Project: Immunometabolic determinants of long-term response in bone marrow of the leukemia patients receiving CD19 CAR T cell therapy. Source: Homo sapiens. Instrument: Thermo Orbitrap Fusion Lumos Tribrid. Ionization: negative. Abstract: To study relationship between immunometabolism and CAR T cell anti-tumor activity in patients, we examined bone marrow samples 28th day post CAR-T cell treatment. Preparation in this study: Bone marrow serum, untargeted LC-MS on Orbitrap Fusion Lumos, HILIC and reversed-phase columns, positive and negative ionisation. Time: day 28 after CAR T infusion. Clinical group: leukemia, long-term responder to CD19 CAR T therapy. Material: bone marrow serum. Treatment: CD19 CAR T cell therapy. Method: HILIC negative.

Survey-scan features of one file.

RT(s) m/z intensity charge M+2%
588 254.9975 1.0e5 - -
588 347.0327 1.0e5 - -
588 400.9862 9.6e4 - -
588 346.0120 9.2e4 - -
588 157.0359 9.1e4 - -
588 337.9948 7.8e4 - -
588 178.9603 7.4e4 - -
589 236.9924 1.0e6 - -
589 283.0287 8.8e5 1 13
589 119.0350 3.0e5 - -
589 159.0150 1.8e5 1 -
589 261.0287 1.1e5 1 17
590 254.9486 1.8e5 - -
590 343.0186 8.9e4 - -
590 412.9541 7.9e4 - -
591 115.0400 1.9e5 - -
591 410.9544 1.8e5 - -
591 238.9898 1.7e5 - -
591 237.9931 1.4e5 1 -
592 121.0295 2.4e5 - -
592 129.0557 2.4e5 - -
595 238.8701 8.1e4 - -
596 350.9330 1.4e5 1 -
599 236.9713 1.7e5 - -
599 365.0319 1.2e5 - -
601 260.9633 9.5e4 - -
602 240.8708 1.2e5 - -
602 237.8713 9.1e4 - -
604 112.9881 1.6e5 - -
607 73.0297 5.7e5 - -
608 268.9421 4.6e5 1 -
608 234.9758 4.5e5 - -
608 202.9648 7.3e4 - -
609 195.0448 8.2e5 - -
609 191.0198 6.4e5 - -
609 314.9787 1.6e5 - -
609 208.9210 1.1e5 - -
609 210.9100 9.1e4 - -
609 133.0142 9.1e4 - -
611 103.0403 3.2e5 - -
613 174.9925 1.2e5 - -
613 374.9923 6.8e5 1 2
613 390.9648 3.1e5 1 13
613 456.9957 1.6e5 1 -
613 352.9281 8.3e4 - -
614 359.0149 2.8e5 1 16
614 220.9959 1.7e5 - -
614 233.9785 1.6e5 - -
615 202.9874 7.4e4 - -
616 230.9802 1.6e5 - -
616 215.9600 1.0e5 - -
618 121.0295 2.3e5 - -
619 103.0402 3.3e5 - -
619 115.0400 1.7e5 - -
620 89.0267 3.5e5 - -
623 103.0403 3.1e5 - -
623 119.0349 2.3e5 - -
625 121.0295 2.2e5 - -
627 119.0349 1.9e5 - -
627 129.0557 2.2e5 - -
628 115.0400 1.7e5 - -
632 129.0557 2.4e5 - -
632 115.0400 1.7e5 - -
634 121.0295 2.4e5 - -
634 96.9696 2.8e5 - -
634 129.0557 2.3e5 - -
634 119.0349 2.1e5 - -
634 87.0088 2.1e5 - -
635 115.0400 1.8e5 - -
637 89.0260 3.2e5 - -
638 119.0349 2.0e5 - -
639 103.0401 3.3e5 - -
639 129.0557 2.2e5 - -
639 115.0400 1.7e5 - -
642 73.0297 5.7e5 - -
642 121.0295 2.5e5 - -
643 87.0088 1.9e5 - -
643 115.0400 1.8e5 - -
644 129.0557 2.3e5 - -
645 103.0401 3.2e5 - -
650 121.0295 2.4e5 - -
652 89.0261 3.3e5 - -
653 103.0403 2.9e5 - -
658 217.0088 1.0e5 - -
661 374.9924 5.8e5 1 -
661 299.0062 5.7e5 - -
661 456.9958 1.5e5 1 -
661 217.0125 9.1e4 - -
664 276.9417 1.1e5 - -
669 381.0093 1.9e5 - -
669 129.0557 2.4e5 - -
669 247.0136 1.2e5 - -
670 89.0268 2.7e5 1 -
670 119.0349 2.3e5 - -
671 73.0296 6.0e5 - -
675 101.0244 2.7e5 - -
676 103.0403 3.0e5 - -
676 121.0295 2.4e5 - -
677 87.0088 2.1e5 - -
680 141.0218 7.0e4 - -
681 129.0557 2.3e5 - -
682 121.0295 2.4e5 - -
682 115.0400 2.0e5 1 -
683 124.0404 1.4e5 - -
684 112.9890 1.7e5 - -
688 103.0400 3.4e5 - -
689 121.0295 2.5e5 - -
689 119.0349 1.9e5 - -
690 103.0403 3.2e5 - -
690 101.0244 2.7e5 - -
694 103.0403 3.2e5 - -
694 115.0400 2.0e5 - -
694 151.0708 1.1e5 - -
695 129.0557 2.6e5 - -
695 124.0404 1.4e5 - -
696 119.0349 2.0e5 - -
696 141.0208 7.5e4 - -
697 73.0297 5.9e5 - -
697 115.0400 2.0e5 - -
699 121.0295 2.6e5 - -
699 112.9879 2.2e5 - -
699 112.9890 1.9e5 - -
700 113.9889 1.6e5 - -
700 122.0247 9.1e4 - -
702 121.0294 2.6e5 - -
704 115.0400 2.1e5 - -
707 171.1027 3.0e5 - -
707 143.0713 1.0e5 - -
711 129.0557 2.8e5 - -
711 248.9604 1.1e5 - -
714 127.0012 8.6e4 - -
722 134.8652 7.0e4 - -
724 223.0200 1.2e5 - -
726 132.8678 1.0e5 - -
729 213.0017 7.1e4 - -
732 171.0275 1.6e5 - -
732 178.9727 9.5e4 - -
732 96.9696 2.7e5 - -
732 286.9508 9.6e4 - -
734 305.0232 1.2e5 - -
737 116.9287 1.0e6 - -
740 116.9287 1.1e6 - -
742 295.0048 1.1e5 - -
745 87.0087 2.2e5 - -
748 299.0298 1.1e5 - -
755 273.8911 8.2e4 - -
765 73.0297 7.5e5 - -
797 434.8616 1.3e5 - -
797 336.9100 1.1e5 - -
803 374.8947 2.6e5 - -
803 293.8911 1.8e5 - -
805 194.9059 8.3e5 - -
805 208.9346 8.0e5 - -
805 286.9120 3.5e5 - -
805 210.9315 3.2e5 - -
805 288.9090 1.6e5 - -
805 272.8832 1.5e5 - -
805 195.9058 1.4e5 - -
805 370.8689 1.3e5 - -
805 250.9816 1.2e5 - -
815 209.9341 8.5e4 - -
820 235.9536 8.6e4 - -
820 310.9022 4.0e5 - -
820 334.9386 2.6e5 - -
820 294.8884 1.3e5 - -
820 314.8735 1.3e5 - -
820 311.9017 8.7e4 - -
822 292.8915 8.6e5 - -
829 196.9943 6.9e5 - -
834 316.9822 9.5e4 - -
854 113.9942 9.4e4 - -
855 102.0097 1.1e5 - -
858 253.2174 1.0e5 - -
860 93.0094 1.3e5 - -
865 113.9942 1.4e5 - -
867 113.9941 1.4e5 - -
871 93.0094 1.2e5 - -
874 113.9942 1.9e5 - -
875 101.0608 8.0e4 - -
876 73.0294 8.9e5 - -
878 129.0557 2.7e5 - -
879 138.0196 1.1e5 - -
890 269.2122 1.8e5 - -
893 144.0455 5.0e5 - -
895 112.9887 2.3e5 - -
896 112.0153 9.1e4 - -
897 242.1762 5.2e5 - -
897 136.9912 8.5e4 - -
897 119.0169 1.1e6 - -
897 155.0018 8.9e5 - -
897 179.0381 4.0e5 - -
897 94.9806 3.5e5 - -
897 163.0765 2.6e5 - -
897 162.9824 9.7e4 - -
898 297.1530 8.7e5 - -
898 113.9942 3.0e5 - -
898 151.0401 9.5e4 - -
898 288.9957 8.7e5 - -
899 158.9391 1.0e6 - -
899 121.0295 6.1e5 - -
